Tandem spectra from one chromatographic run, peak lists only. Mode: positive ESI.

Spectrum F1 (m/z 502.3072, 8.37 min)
m/z (Th) | 133.0987 | 149.0934 | 91.0525 | 189.1085 | 171.0985 | 85.0632 | 111.0783 | 57.0691 | 81.0684 | 69.0687 | 127.0729 | 153.0880 | 69.0323 | 85.0269
rel. int. | 999 | 265 | 203 | 166 | 154 | 118 | 107 | 104 | 80 | 78 | 69 | 67 | 56 | 53

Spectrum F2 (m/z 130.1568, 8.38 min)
m/z (Th) | 130.1567 | 88.1104 | 74.0951 | 57.0691 | 86.0948
rel. int. | 999 | 606 | 102 | 79 | 19

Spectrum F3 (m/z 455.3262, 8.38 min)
m/z (Th) | 455.3252 | 115.0344 | 98.9824 | 155.0075 | 70.0639 | 165.0878 | 86.0947 | 145.1308 | 95.0838 | 81.0683 | 69.0686 | 229.0429 | 109.0992 | 57.0326
rel. int. | 999 | 174 | 117 | 114 | 69 | 43 | 37 | 29 | 24 | 23 | 22 | 21 | 19 | 18

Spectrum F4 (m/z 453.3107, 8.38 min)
m/z (Th) | 453.3095 | 70.0639 | 115.0344 | 84.0793 | 81.0683 | 165.0878 | 155.0085 | 107.0837 | 93.0680 | 121.0993 | 98.9823 | 71.0674 | 67.0530 | 95.0835
rel. int. | 999 | 167 | 156 | 74 | 28 | 26 | 22 | 20 | 19 | 19 | 19 | 17 | 17 | 16

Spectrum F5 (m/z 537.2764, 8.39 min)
m/z (Th) | 537.2819 | 509.2834 | 437.2614 | 421.2296 | 70.0637 | 407.2154 | 419.2155 | 145.0833 | 422.2388 | 522.2521 | 478.2274 | 436.2518 | 405.2002 | 71.0477
rel. int. | 999 | 199 | 150 | 128 | 89 | 88 | 71 | 69 | 67 | 63 | 59 | 52 | 45 | 41

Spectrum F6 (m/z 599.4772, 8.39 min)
m/z (Th) | 279.2266 | 81.0684 | 95.0838 | 67.0531 | 297.2370 | 109.0992 | 69.0686 | 55.0534 | 83.0840 | 121.0989 | 93.0684 | 79.0528 | 133.0984 | 135.1142
rel. int. | 999 | 902 | 823 | 665 | 597 | 480 | 451 | 354 | 313 | 284 | 266 | 222 | 221 | 220

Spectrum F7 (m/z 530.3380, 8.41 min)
m/z (Th) | 133.0987 | 149.0933 | 189.1085 | 91.0525 | 171.0984 | 85.0632 | 57.0690 | 127.0729 | 81.0684 | 153.0882 | 111.0784 | 79.0528 | 69.0686 | 105.0680
rel. int. | 999 | 225 | 194 | 161 | 158 | 114 | 99 | 73 | 63 | 62 | 61 | 54 | 52 | 41

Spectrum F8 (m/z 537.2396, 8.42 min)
m/z (Th) | 509.2798 | 437.2607 | 421.2320 | 70.0638 | 478.2247 | 407.2149 | 522.2494 | 145.0829 | 422.2372 | 405.1989 | 435.2453 | 419.2149 | 117.0524 | 86.0946
rel. int. | 999 | 819 | 708 | 700 | 557 | 496 | 372 | 367 | 344 | 342 | 330 | 319 | 313 | 282

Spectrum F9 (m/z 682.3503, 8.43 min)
m/z (Th) | 637.2937 | 581.2346 | 337.0172 | 57.0691 | 83.0475 | 147.1140 | 525.1683 | 91.0526 | 70.0639 | 682.3505 | 432.0214 | 256.9615 | 95.0835 | 165.8664
rel. int. | 999 | 435 | 428 | 304 | 244 | 203 | 164 | 104 | 91 | 90 | 82 | 81 | 77 | 72

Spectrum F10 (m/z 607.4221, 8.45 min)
m/z (Th) | 607.4208 | 165.0880 | 70.0639 | 81.0683 | 95.0839 | 69.0685 | 197.0897 | 67.0530 | 429.4439 | 55.0534 | 79.0527 | 345.0596 | 121.0990 | 129.8967
rel. int. | 999 | 156 | 114 | 73 | 43 | 40 | 39 | 38 | 36 | 36 | 35 | 35 | 35 | 32

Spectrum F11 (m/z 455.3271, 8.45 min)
m/z (Th) | 455.3250 | 155.0076 | 98.9823 | 115.0346 | 86.0948 | 165.0880 | 70.0639 | 145.1307 | 229.0429 | 128.1043 | 173.0174 | 69.0686 | 81.0682 | 95.0838
rel. int. | 999 | 303 | 287 | 184 | 132 | 93 | 80 | 71 | 66 | 59 | 59 | 58 | 55 | 54

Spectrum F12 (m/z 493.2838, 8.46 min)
m/z (Th) | 339.2825 | 98.9823 | 155.0074 | 81.0683 | 69.0687 | 55.0535 | 95.0836 | 67.0530 | 83.0840 | 57.0326 | 475.2738 | 93.0681 | 97.0993 | 121.0989
rel. int. | 999 | 870 | 844 | 305 | 302 | 290 | 289 | 280 | 191 | 173 | 156 | 144 | 142 | 138

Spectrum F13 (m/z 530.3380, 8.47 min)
m/z (Th) | 133.0987 | 149.0933 | 189.1086 | 91.0525 | 171.0982 | 85.0631 | 57.0690 | 111.0784 | 153.0880 | 127.0727 | 485.2807 | 79.0526 | 81.0683 | 105.0679
rel. int. | 999 | 222 | 209 | 175 | 152 | 114 | 93 | 76 | 67 | 65 | 58 | 50 | 49 | 46

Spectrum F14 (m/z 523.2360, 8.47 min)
m/z (Th) | 523.2356 | 70.0638 | 86.0947 | 98.9823 | 67.0529 | 509.2753 | 55.0535 | 452.2636 | 119.0047 | 460.3019 | 81.0684 | 63.9075
rel. int. | 999 | 363 | 112 | 99 | 83 | 76 | 62 | 61 | 57 | 57 | 55 | 52

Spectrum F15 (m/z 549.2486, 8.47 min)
m/z (Th) | 549.2460 | 70.0638 | 86.0948 | 210.9730 | 95.0837 | 215.8598 | 236.2477 | 319.7078 | 93.0688 | 145.9752 | 67.9074 | 83.0652 | 178.1725 | 238.1542
rel. int. | 999 | 244 | 117 | 111 | 97 | 72 | 69 | 67 | 64 | 64 | 63 | 61 | 61 | 61

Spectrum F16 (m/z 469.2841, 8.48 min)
m/z (Th) | 98.9823 | 155.0075 | 229.0430 | 173.0178 | 57.0327 | 69.0686 | 55.0534 | 97.0995 | 57.0690 | 70.0638 | 83.0839 | 71.0841 | 111.1147 | 95.0835
rel. int. | 999 | 928 | 192 | 161 | 116 | 103 | 83 | 83 | 72 | 69 | 68 | 56 | 48 | 45

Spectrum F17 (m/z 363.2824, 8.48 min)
m/z (Th) | 363.2819 | 179.1397 | 123.0781 | 109.0627 | 81.0684 | 95.0837 | 69.0687 | 57.0689 | 67.0530 | 93.0681 | 55.0534 | 307.2208 | 331.2568 | 107.0834
rel. int. | 999 | 649 | 360 | 168 | 112 | 86 | 75 | 56 | 54 | 53 | 43 | 41 | 41 | 39

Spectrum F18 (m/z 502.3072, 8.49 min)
m/z (Th) | 133.0987 | 149.0933 | 91.0525 | 171.0983 | 189.1085 | 57.0690 | 85.0632 | 111.0783 | 127.0730 | 153.0881 | 81.0683 | 79.0527 | 69.0687 | 109.0627
rel. int. | 999 | 316 | 222 | 172 | 167 | 117 | 110 | 107 | 80 | 76 | 70 | 65 | 57 | 51

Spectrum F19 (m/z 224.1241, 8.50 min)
m/z (Th) | 224.1237 | 93.0682 | 113.9616 | 165.0515 | 121.0626 | 159.9664 | 79.0527 | 91.0526 | 141.9559 | 58.0642 | 131.9719 | 155.9718 | 56.9414 | 200.9682
rel. int. | 999 | 721 | 487 | 450 | 243 | 238 | 233 | 221 | 192 | 147 | 140 | 129 | 113 | 92

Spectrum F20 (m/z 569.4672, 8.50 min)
m/z (Th) | 69.0686 | 81.0683 | 83.0839 | 95.0837 | 97.0994 | 253.2113 | 55.0535 | 281.2420 | 235.2010 | 67.0530 | 121.0989 | 109.0992 | 263.2316 | 217.1909
rel. int. | 999 | 794 | 760 | 746 | 716 | 712 | 646 | 501 | 467 | 434 | 424 | 380 | 362 | 313

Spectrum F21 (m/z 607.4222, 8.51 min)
m/z (Th) | 607.4196 | 70.0638 | 165.0878 | 95.0837 | 67.0528 | 477.7826 | 81.0684 | 135.1142 | 209.9136 | 107.0834 | 135.1236 | 121.0993 | 87.9427
rel. int. | 999 | 191 | 104 | 62 | 58 | 52 | 49 | 46 | 46 | 46 | 41 | 38 | 33

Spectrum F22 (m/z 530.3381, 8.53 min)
m/z (Th) | 133.0987 | 149.0934 | 189.1086 | 91.0525 | 171.0983 | 85.0632 | 57.0691 | 111.0783 | 127.0730 | 485.2796 | 153.0882 | 69.0687 | 337.1948 | 79.0527
rel. int. | 999 | 237 | 195 | 171 | 146 | 120 | 85 | 69 | 69 | 64 | 58 | 53 | 50 | 46

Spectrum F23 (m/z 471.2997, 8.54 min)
m/z (Th) | 70.0639 | 471.2991 | 98.9823 | 299.2530 | 453.3427 | 86.0948 | 57.0690 | 155.0070 | 144.0780 | 57.0327 | 308.2885 | 71.0843 | 69.0686 | 95.0837
rel. int. | 999 | 554 | 213 | 180 | 158 | 126 | 98 | 98 | 71 | 64 | 60 | 58 | 46 | 43

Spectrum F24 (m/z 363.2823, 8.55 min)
m/z (Th) | 363.2820 | 179.1397 | 123.0781 | 109.0628 | 81.0683 | 69.0687 | 95.0839 | 67.0530 | 307.2205 | 93.0680 | 109.0990 | 331.2570 | 107.0834 | 55.0534
rel. int. | 999 | 449 | 347 | 117 | 86 | 73 | 64 | 53 | 48 | 47 | 44 | 42 | 40 | 37

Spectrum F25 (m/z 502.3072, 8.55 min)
m/z (Th) | 133.0987 | 149.0934 | 91.0525 | 171.0983 | 189.1085 | 85.0632 | 57.0691 | 153.0880 | 111.0783 | 81.0683 | 79.0527 | 127.0730 | 69.0686 | 69.0322
rel. int. | 999 | 277 | 219 | 169 | 151 | 102 | 97 | 83 | 76 | 67 | 66 | 62 | 60 | 47

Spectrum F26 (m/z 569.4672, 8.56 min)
m/z (Th) | 69.0686 | 81.0684 | 97.0994 | 83.0839 | 95.0837 | 253.2112 | 55.0535 | 235.2011 | 67.0530 | 281.2422 | 109.0992 | 121.0989 | 263.2313 | 217.1910
rel. int. | 999 | 783 | 779 | 724 | 707 | 613 | 552 | 471 | 467 | 424 | 422 | 377 | 359 | 344

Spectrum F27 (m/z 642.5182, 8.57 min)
m/z (Th) | 81.0683 | 95.0838 | 279.2264 | 67.0531 | 109.0992 | 297.2368 | 123.1146 | 93.0681 | 261.2164 | 121.0987 | 79.0526 | 55.0535 | 69.0686 | 107.0836
rel. int. | 999 | 792 | 777 | 640 | 369 | 368 | 247 | 228 | 203 | 198 | 180 | 173 | 161 | 160

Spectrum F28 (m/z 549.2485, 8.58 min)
m/z (Th) | 549.2466 | 70.0639 | 95.0835 | 67.0532 | 210.9733 | 86.0947 | 483.7488 | 69.0685 | 244.7401 | 396.1592 | 119.9785 | 71.0843 | 97.0993 | 98.9710
rel. int. | 999 | 176 | 127 | 92 | 85 | 78 | 70 | 69 | 69 | 68 | 62 | 55 | 55 | 54

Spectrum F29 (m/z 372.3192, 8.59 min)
m/z (Th) | 88.1105 | 372.3182 | 71.0843 | 91.0525 | 95.0837 | 67.0530 | 79.0528 | 81.0683 | 93.0680 | 105.0677 | 119.0833 | 69.0686 | 131.0828 | 133.0985
rel. int. | 999 | 388 | 312 | 301 | 276 | 274 | 268 | 257 | 239 | 236 | 188 | 172 | 164 | 162

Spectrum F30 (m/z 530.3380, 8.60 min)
m/z (Th) | 133.0987 | 149.0933 | 189.1087 | 91.0525 | 171.0984 | 85.0631 | 57.0690 | 153.0882 | 127.0731 | 111.0783 | 485.2808 | 79.0527 | 81.0683 | 69.0686
rel. int. | 999 | 226 | 206 | 201 | 165 | 115 | 103 | 73 | 71 | 69 | 63 | 61 | 56 | 55

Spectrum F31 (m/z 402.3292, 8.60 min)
m/z (Th) | 121.0626 | 402.3286 | 138.0887 | 93.0680 | 91.0524 | 55.0535 | 103.0524 | 69.0688 | 81.0684 | 83.0842 | 95.0837
rel. int. | 999 | 365 | 253 | 75 | 37 | 35 | 33 | 29 | 26 | 24 | 20

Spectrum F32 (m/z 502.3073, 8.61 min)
m/z (Th) | 133.0987 | 149.0933 | 91.0525 | 189.1086 | 171.0985 | 85.0631 | 57.0691 | 111.0783 | 81.0683 | 79.0527 | 153.0880 | 127.0730 | 105.0678 | 69.0686
rel. int. | 999 | 278 | 236 | 170 | 157 | 121 | 113 | 87 | 81 | 80 | 79 | 75 | 57 | 55

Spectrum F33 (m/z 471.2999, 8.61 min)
m/z (Th) | 70.0638 | 471.2974 | 98.9823 | 453.3418 | 299.2534 | 155.0075 | 173.0178 | 86.0949 | 57.0690 | 144.0778 | 69.0686 | 71.0841 | 95.0840 | 116.0689
rel. int. | 999 | 705 | 334 | 254 | 200 | 113 | 95 | 92 | 89 | 87 | 79 | 71 | 70 | 64

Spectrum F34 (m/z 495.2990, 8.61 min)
m/z (Th) | 98.9823 | 155.0075 | 341.2980 | 173.0175 | 95.0837 | 81.0683 | 229.0427 | 57.0690 | 57.0326 | 67.0530 | 69.0686 | 109.0992 | 71.0843 | 97.0993
rel. int. | 999 | 863 | 288 | 206 | 148 | 141 | 127 | 121 | 119 | 115 | 93 | 83 | 80 | 69

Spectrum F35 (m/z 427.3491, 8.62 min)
m/z (Th) | 165.0879 | 69.0686 | 83.0839 | 427.3484 | 205.1185 | 55.0534 | 95.0836 | 81.0683 | 149.0933 | 137.0936 | 191.1031 | 163.1086 | 109.0992 | 177.0877
rel. int. | 999 | 370 | 142 | 136 | 122 | 118 | 104 | 103 | 103 | 89 | 76 | 70 | 69 | 69

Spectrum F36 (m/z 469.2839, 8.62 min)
m/z (Th) | 155.0075 | 98.9824 | 229.0433 | 173.0176 | 57.0326 | 83.0839 | 97.0994 | 69.0686 | 188.0672 | 57.0690 | 71.0843 | 55.0535 | 70.0639 | 95.0838
rel. int. | 999 | 967 | 190 | 144 | 141 | 116 | 97 | 87 | 69 | 65 | 64 | 62 | 59 | 49

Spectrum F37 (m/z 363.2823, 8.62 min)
m/z (Th) | 363.2824 | 179.1396 | 123.0783 | 109.0629 | 81.0684 | 95.0838 | 107.0834 | 69.0686 | 307.2221 | 93.0679 | 109.0993 | 105.0679 | 55.0534 | 67.0531
rel. int. | 999 | 473 | 367 | 122 | 118 | 104 | 62 | 49 | 49 | 48 | 45 | 40 | 39 | 37

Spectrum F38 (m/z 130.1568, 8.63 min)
m/z (Th) | 130.1566 | 88.1104 | 74.0950 | 57.0690 | 86.0947
rel. int. | 999 | 625 | 107 | 74 | 22

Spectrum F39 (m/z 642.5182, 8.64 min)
m/z (Th) | 279.2265 | 81.0684 | 95.0838 | 67.0530 | 109.0993 | 297.2372 | 261.2167 | 123.1142 | 93.0680 | 121.0991 | 69.0687 | 135.1145 | 107.0836 | 243.2069
rel. int. | 999 | 943 | 830 | 779 | 493 | 487 | 367 | 254 | 250 | 246 | 225 | 221 | 198 | 197

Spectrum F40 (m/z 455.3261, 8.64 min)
m/z (Th) | 455.3254 | 115.0345 | 70.0639 | 84.0792 | 155.0077 | 98.9823 | 72.0795 | 57.0327 | 173.0176 | 57.0690 | 71.0671 | 81.0684 | 363.2776 | 69.0686
rel. int. | 999 | 196 | 142 | 93 | 85 | 83 | 17 | 16 | 16 | 15 | 15 | 15 | 14 | 12

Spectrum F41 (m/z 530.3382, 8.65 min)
m/z (Th) | 133.0987 | 149.0934 | 189.1085 | 171.0983 | 91.0524 | 85.0632 | 57.0690 | 337.1956 | 127.0731 | 111.0782 | 153.0882 | 69.0323 | 69.0687 | 81.0682
rel. int. | 999 | 224 | 214 | 144 | 142 | 112 | 71 | 63 | 59 | 51 | 47 | 43 | 41 | 41

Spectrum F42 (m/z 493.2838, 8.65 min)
m/z (Th) | 339.2825 | 98.9823 | 155.0075 | 69.0686 | 81.0683 | 83.0839 | 67.0530 | 95.0837 | 55.0535 | 57.0326 | 475.2765 | 97.0992 | 93.0680 | 121.0990
rel. int. | 999 | 799 | 709 | 309 | 253 | 244 | 236 | 225 | 222 | 159 | 153 | 140 | 135 | 130

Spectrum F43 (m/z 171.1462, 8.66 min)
m/z (Th) | 72.0430 | 89.0693 | 171.1458 | 100.1101 | 83.0839 | 55.0534 | 72.0795 | 130.1566 | 148.9403 | 88.0133 | 78.0282 | 85.9535
rel. int. | 999 | 869 | 818 | 397 | 298 | 281 | 59 | 53 | 44 | 38 | 37 | 34

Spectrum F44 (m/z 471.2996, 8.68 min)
m/z (Th) | 471.2979 | 70.0639 | 98.9822 | 155.0076 | 299.2522 | 453.3432 | 57.0689 | 81.0680 | 173.0177 | 57.0328 | 95.0839 | 75.0427 | 116.0679 | 456.2625
rel. int. | 999 | 989 | 359 | 264 | 218 | 160 | 107 | 84 | 79 | 79 | 73 | 70 | 65 | 61

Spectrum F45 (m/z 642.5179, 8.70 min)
m/z (Th) | 67.0530 | 81.0683 | 95.0837 | 109.0991 | 279.2266 | 107.0835 | 121.0988 | 135.1143 | 79.0527 | 93.0682 | 277.2100 | 55.0534 | 69.0685 | 327.2451
rel. int. | 999 | 988 | 878 | 531 | 525 | 482 | 460 | 437 | 414 | 402 | 356 | 294 | 284 | 269

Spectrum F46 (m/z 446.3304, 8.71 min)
m/z (Th) | 151.0725 | 165.0880 | 446.3287 | 69.0686 | 191.1030 | 150.0647 | 166.0915 | 428.3135 | 95.0837 | 55.0535 | 83.0840 | 81.0683 | 205.1182 | 123.0782
rel. int. | 999 | 817 | 602 | 237 | 204 | 204 | 198 | 170 | 141 | 128 | 122 | 113 | 101 | 90

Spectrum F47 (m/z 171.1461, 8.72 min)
m/z (Th) | 72.0431 | 171.1459 | 89.0692 | 100.1102 | 55.0534 | 83.0839 | 130.1568
rel. int. | 999 | 956 | 931 | 489 | 275 | 236 | 57

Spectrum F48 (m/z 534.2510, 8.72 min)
m/z (Th) | 534.2505 | 461.2235 | 433.2302 | 447.2086 | 519.2274 | 403.1843 | 418.2061 | 194.9994 | 176.9886 | 417.1994 | 446.1937 | 81.0682 | 95.0835 | 389.1657
rel. int. | 999 | 287 | 236 | 90 | 66 | 49 | 47 | 44 | 33 | 32 | 26 | 26 | 25 | 22

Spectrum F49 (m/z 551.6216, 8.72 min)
m/z (Th) | 551.6211 | 298.3405 | 57.0690 | 58.0642 | 71.0841 | 299.3451 | 70.0638 | 85.0997 | 72.0795 | 86.0947 | 131.0677 | 58.0724 | 210.9737 | 297.3298
rel. int. | 999 | 121 | 118 | 66 | 61 | 52 | 29 | 19 | 18 | 17 | 17 | 12 | 12 | 12

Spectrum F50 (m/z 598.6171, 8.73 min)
m/z (Th) | 598.6166 | 58.0643 | 91.0525 | 506.5564 | 268.2950 | 296.3256 | 57.0691 | 81.0683 | 70.0639 | 86.0950 | 71.0841 | 67.0529 | 83.0838 | 69.0686
rel. int. | 999 | 795 | 644 | 437 | 194 | 177 | 64 | 54 | 47 | 43 | 39 | 34 | 31 | 31

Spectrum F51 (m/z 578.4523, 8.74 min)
m/z (Th) | 313.2676 | 213.1444 | 57.0690 | 71.0842 | 81.0685 | 69.0686 | 93.0681 | 95.0838 | 85.0996 | 57.0326 | 121.0989 | 67.0530 | 79.0527 | 70.0638
rel. int. | 999 | 315 | 256 | 188 | 186 | 138 | 135 | 133 | 114 | 109 | 84 | 81 | 79 | 75

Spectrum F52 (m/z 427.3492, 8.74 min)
m/z (Th) | 165.0879 | 69.0686 | 83.0839 | 427.3493 | 81.0684 | 55.0535 | 205.1183 | 95.0838 | 149.0933 | 191.1035 | 109.0992 | 57.0690 | 151.0727 | 119.0831
rel. int. | 999 | 361 | 135 | 126 | 119 | 116 | 115 | 106 | 91 | 85 | 76 | 76 | 68 | 65

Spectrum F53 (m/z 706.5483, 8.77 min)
m/z (Th) | 357.2718 | 81.0684 | 95.0838 | 279.2264 | 109.0991 | 297.2364 | 67.0530 | 121.0991 | 93.0683 | 107.0836 | 147.1143 | 135.1144 | 161.1298 | 105.0677
rel. int. | 999 | 809 | 739 | 682 | 501 | 500 | 453 | 284 | 273 | 270 | 267 | 267 | 244 | 213

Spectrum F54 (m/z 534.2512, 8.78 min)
m/z (Th) | 534.2511 | 461.2235 | 433.2305 | 447.2065 | 194.9991 | 418.2025 | 403.1839 | 519.2344 | 69.0685 | 431.1740 | 83.0838 | 417.1982 | 81.0682 | 435.2477
rel. int. | 999 | 303 | 235 | 73 | 72 | 46 | 39 | 38 | 36 | 36 | 32 | 31 | 28 | 27

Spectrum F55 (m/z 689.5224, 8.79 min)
m/z (Th) | 81.0683 | 95.0837 | 357.2716 | 279.2266 | 67.0530 | 109.0991 | 297.2370 | 107.0834 | 93.0681 | 121.0989 | 135.1144 | 69.0686 | 105.0679 | 119.0833
rel. int. | 999 | 923 | 833 | 724 | 638 | 590 | 407 | 381 | 362 | 323 | 307 | 280 | 270 | 261

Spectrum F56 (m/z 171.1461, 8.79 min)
m/z (Th) | 72.0430 | 89.0692 | 171.1459 | 100.1101 | 83.0839 | 55.0534 | 130.1565 | 72.0794 | 148.0579
rel. int. | 999 | 838 | 705 | 401 | 285 | 216 | 69 | 63 | 34

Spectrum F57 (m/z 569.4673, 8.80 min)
m/z (Th) | 69.0686 | 81.0684 | 253.2110 | 83.0839 | 97.0994 | 95.0837 | 55.0535 | 235.2008 | 67.0530 | 281.2424 | 263.2315 | 109.0992 | 121.0990 | 135.1146
rel. int. | 999 | 857 | 854 | 833 | 829 | 818 | 611 | 579 | 512 | 510 | 462 | 450 | 380 | 358

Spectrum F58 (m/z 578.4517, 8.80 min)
m/z (Th) | 313.2675 | 57.0691 | 71.0842 | 213.1444 | 95.0837 | 81.0684 | 57.0327 | 69.0686 | 85.0995 | 93.0681 | 121.0989 | 67.0530 | 79.0526 | 239.2326
rel. int. | 999 | 311 | 254 | 247 | 188 | 167 | 151 | 150 | 138 | 131 | 122 | 106 | 101 | 100

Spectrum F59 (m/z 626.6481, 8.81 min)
m/z (Th) | 626.6471 | 58.0643 | 91.0525 | 534.5867 | 296.3254 | 57.0690 | 282.3092 | 145.0834 | 81.0683 | 67.0531 | 55.0534 | 71.0843 | 86.0947 | 95.0837
rel. int. | 999 | 567 | 499 | 338 | 304 | 36 | 30 | 24 | 19 | 18 | 17 | 16 | 16 | 16

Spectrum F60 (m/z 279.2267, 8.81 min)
m/z (Th) | 219.0527 | 201.0426 | 173.0481 | 81.0684 | 95.0837 | 67.0530 | 279.2254 | 109.0994 | 95.0473 | 171.0326 | 149.0203 | 129.0676 | 93.0681
rel. int. | 999 | 508 | 144 | 98 | 77 | 77 | 53 | 33 | 33 | 27 | 27 | 24 | 22

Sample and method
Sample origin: Mus musculus
Acquired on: Q Exactive
Study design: Fecal metabolomes of mice made hyperglycemic with streptozotocin or given a sham vehicle, then treated with antibiotic. The study asks how hyperglycemia affects gut metabolome resilience to antibiotic treatment.
Material: feces
Strain: C57BL/6J
Method: Q Exactive
Project: Hyperglycemic Gut Antibiotic Resilience
